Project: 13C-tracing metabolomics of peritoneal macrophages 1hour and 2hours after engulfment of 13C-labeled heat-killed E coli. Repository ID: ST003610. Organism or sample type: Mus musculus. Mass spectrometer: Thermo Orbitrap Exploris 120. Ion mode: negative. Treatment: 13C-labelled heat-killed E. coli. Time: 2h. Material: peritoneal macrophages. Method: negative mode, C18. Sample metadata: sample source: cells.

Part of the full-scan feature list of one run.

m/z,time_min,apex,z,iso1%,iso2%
68.996,2.36,2.3e5,-,-,-
685.463,2.36,2.2e5,-,-,-
93.949,2.36,2.1e5,-,-,-
870.560,2.36,1.6e5,-,-,-
482.333,2.36,1.5e5,-,-,-
381.260,2.37,6.5e5,-,-,-
345.168,2.37,5.9e5,-,-,-
344.170,2.37,4.8e5,-,-,-
564.250,2.37,2.4e5,-,-,-
807.501,2.37,1.9e5,-,-,-
403.138,2.37,6.0e5,-,-,-
447.236,2.37,5.0e5,-,-,-
910.553,2.37,4.5e5,-,-,-
774.538,2.37,4.2e5,-,-,-
98.283,2.37,4.1e5,-,-,-
523.377,2.37,3.1e5,-,-,-
523.217,2.37,2.4e5,-,-,-
734.498,2.37,2.2e5,-,-,-
389.335,2.37,2.2e5,-,-,-
687.478,2.37,2.2e5,-,-,-
331.284,2.37,1.8e5,-,-,-
790.538,2.37,1.8e5,-,-,-
305.216,2.37,1.6e5,-,-,-
647.466,2.37,1.5e5,-,-,-
888.565,2.37,1.4e5,-,-,-
419.169,2.37,1.3e5,-,-,-
673.481,2.37,1.2e5,-,-,-
774.561,2.37,4.5e5,-,-,-
478.294,2.37,2.8e5,-,-,-
88.004,2.37,2.4e5,-,-,-
696.957,2.37,1.9e5,-,-,-
216.854,2.37,1.6e5,-,-,-
773.555,2.37,1.3e5,-,-,-
213.186,2.38,5.7e5,-,-,-
335.236,2.38,2.2e5,-,-,-
607.443,2.38,2.0e5,-,-,-
846.622,2.38,1.5e5,-,-,-
439.256,2.38,1.4e5,-,-,-
326.188,2.38,4.3e5,-,-,-
426.188,2.38,3.7e5,-,-,-
743.487,2.38,2.4e5,-,-,-
543.482,2.38,2.2e5,-,-,-
911.559,2.38,2.1e5,-,-,-
895.444,2.38,1.9e5,-,-,-
202.970,2.38,1.1e5,-,-,-
88.503,2.39,5.7e5,-,-,-
719.487,2.39,4.6e5,1,42,-
893.555,2.39,2.5e5,-,-,-
80.002,2.39,2.0e5,-,-,-
673.563,2.39,2.0e5,-,-,-
824.576,2.39,1.5e5,-,-,-
417.209,2.39,1.3e5,-,-,-
792.554,2.39,1.4e5,-,-,-
110.976,2.40,2.2e5,-,-,-
91.394,2.40,2.1e5,-,-,-
71.014,2.40,1.9e5,-,-,-
285.083,2.40,1.6e5,-,-,-
91.282,2.40,5.0e5,-,-,-
339.140,2.40,1.9e5,-,-,-
492.192,2.40,1.8e5,-,-,-
338.237,2.40,1.4e5,-,-,-
724.485,2.40,1.4e5,-,-,-
648.308,2.40,1.2e5,-,-,-
135.945,2.41,6.1e5,-,-,-
297.244,2.41,4.7e5,-,-,-
686.470,2.41,3.3e5,-,-,-
337.143,2.41,3.0e5,-,-,-
82.834,2.41,2.2e5,-,-,-
91.317,2.41,2.1e5,-,-,-
307.205,2.41,1.4e5,-,-,-
140.986,2.41,1.1e5,-,-,-
134.897,2.41,3.0e5,-,-,-
185.075,2.41,1.8e5,-,-,-
343.268,2.41,1.6e5,-,-,-
333.220,2.41,1.5e5,-,-,-
687.981,2.41,1.2e5,-,-,-
72.993,2.41,1.2e5,-,-,-
471.274,2.41,1.2e5,-,-,-
121.016,2.41,1.1e5,-,-,-
160.937,2.41,1.1e5,-,-,-
248.973,2.41,1.0e5,-,-,-
125.899,2.41,9.6e4,-,-,-
761.558,2.42,3.1e5,-,-,-
711.980,2.42,1.8e5,-,-,-
443.268,2.42,1.3e5,-,-,-
161.022,2.42,1.3e5,-,-,-
126.905,2.42,1.0e5,-,-,-
154.869,2.42,1.0e5,-,-,-
128.010,2.42,3.6e5,-,-,-
602.483,2.42,2.4e5,-,-,-
351.231,2.42,1.5e5,-,-,-
738.508,2.42,1.4e5,-,-,-
667.315,2.42,1.4e5,-,-,-
298.247,2.42,1.2e5,-,-,-
365.250,2.42,4.9e5,-,-,-
369.301,2.42,3.5e5,-,-,-
493.188,2.42,3.0e5,-,-,-
137.941,2.43,3.2e5,-,-,-
91.317,2.43,2.4e5,-,-,-
93.021,2.43,2.3e5,-,-,-
458.261,2.43,1.8e5,-,-,-
561.438,2.43,1.2e5,-,-,-
871.443,2.43,5.9e5,1,56,-
491.191,2.43,5.3e5,-,-,-
444.262,2.43,3.2e5,-,-,-
483.041,2.43,2.6e5,-,-,-
509.387,2.43,2.4e5,-,-,-
85.948,2.43,2.4e5,-,-,-
149.995,2.43,1.4e5,-,-,-
857.676,2.43,1.4e5,-,-,-
402.145,2.44,3.3e5,-,-,-
365.243,2.44,1.8e5,-,-,-
266.151,2.44,1.5e5,-,-,-
115.040,2.44,1.5e5,-,-,-
555.482,2.44,1.4e5,-,-,-
305.216,2.44,1.2e5,-,-,-
90.059,2.44,1.1e5,-,-,-
299.202,2.44,3.0e5,-,-,-
225.186,2.44,2.2e5,-,-,-
845.565,2.44,1.5e5,-,-,-
255.088,2.44,1.5e5,-,-,-
448.187,2.44,1.5e5,-,-,-
522.222,2.44,1.4e5,-,-,-
91.282,2.45,6.6e5,-,-,-
517.261,2.45,4.1e5,-,-,-
91.394,2.45,3.1e5,-,-,-
696.956,2.45,2.7e5,-,-,-
680.973,2.45,2.3e5,-,-,-
352.202,2.45,2.2e5,-,-,-
788.524,2.45,1.9e5,1,81,-
127.341,2.45,1.3e5,-,-,-
419.169,2.45,1.3e5,-,-,-
157.123,2.45,1.2e5,-,-,-
85.294,2.45,9.1e4,-,-,-
539.326,2.45,2.6e5,-,-,-
895.570,2.45,2.6e5,1,60,-
437.247,2.45,2.5e5,-,-,-
711.981,2.45,1.9e5,-,-,-
712.988,2.46,2.1e5,-,-,-
180.034,2.46,1.6e5,-,-,-
723.478,2.46,1.5e5,-,-,-
818.548,2.46,1.5e5,-,-,-
158.912,2.46,2.0e5,-,-,-
331.285,2.46,1.5e5,-,-,-
173.046,2.46,1.2e5,-,-,-
112.999,2.46,1.2e5,-,-,-
699.980,2.47,2.6e5,-,-,-
499.251,2.47,1.5e5,-,-,-
447.244,2.47,2.7e5,-,-,-
159.942,2.47,2.0e5,-,-,-
701.536,2.47,1.5e5,-,-,-
299.259,2.47,1.2e5,-,-,-
227.202,2.47,1.2e5,-,-,-
349.091,2.47,1.1e5,-,-,-
524.381,2.47,9.9e4,-,-,-
563.248,2.48,5.9e5,-,-,-
389.288,2.48,4.0e5,-,-,-
365.245,2.48,3.3e5,-,-,-
91.317,2.48,2.8e5,-,-,-
88.615,2.48,2.3e5,-,-,-
389.335,2.48,1.9e5,-,-,-
802.556,2.48,1.6e5,-,-,-
94.925,2.48,1.4e5,-,-,-
369.269,2.48,6.5e5,-,-,-
726.544,2.48,3.4e5,-,-,-
901.603,2.48,3.0e5,-,-,-
98.395,2.48,2.5e5,-,-,-
819.496,2.48,2.0e5,-,-,-
309.174,2.48,2.0e5,-,-,-
618.484,2.48,1.8e5,-,-,-
101.024,2.48,1.5e5,-,-,-
565.347,2.48,1.4e5,-,-,-
378.302,2.48,1.1e5,-,-,-
75.284,2.48,1.0e5,-,-,-
337.234,2.49,6.4e5,-,-,-
301.217,2.49,3.3e5,-,-,-
698.973,2.49,2.7e5,-,-,-
665.317,2.49,2.5e5,-,-,-
404.140,2.49,1.7e5,-,-,-
537.394,2.49,1.6e5,-,-,-
128.035,2.49,1.5e5,-,-,-
91.816,2.49,1.2e5,-,-,-
763.532,2.49,9.1e4,-,-,-
365.250,2.49,6.5e5,-,-,-
459.255,2.49,3.3e5,-,-,-
134.897,2.49,3.2e5,-,-,-
734.498,2.49,2.6e5,-,-,-
187.098,2.49,1.7e5,-,-,-
75.009,2.49,1.6e5,-,-,-
471.274,2.49,1.5e5,-,-,-
372.294,2.49,1.3e5,-,-,-
566.247,2.49,9.5e4,-,-,-
864.592,2.50,3.9e5,-,-,-
759.519,2.50,3.9e5,-,-,-
756.529,2.50,2.2e5,-,-,-
458.261,2.50,1.8e5,-,-,-
686.972,2.50,1.7e5,2,98,-
846.560,2.50,1.7e5,-,-,-
382.263,2.50,1.6e5,-,-,-
369.241,2.50,1.5e5,-,-,-
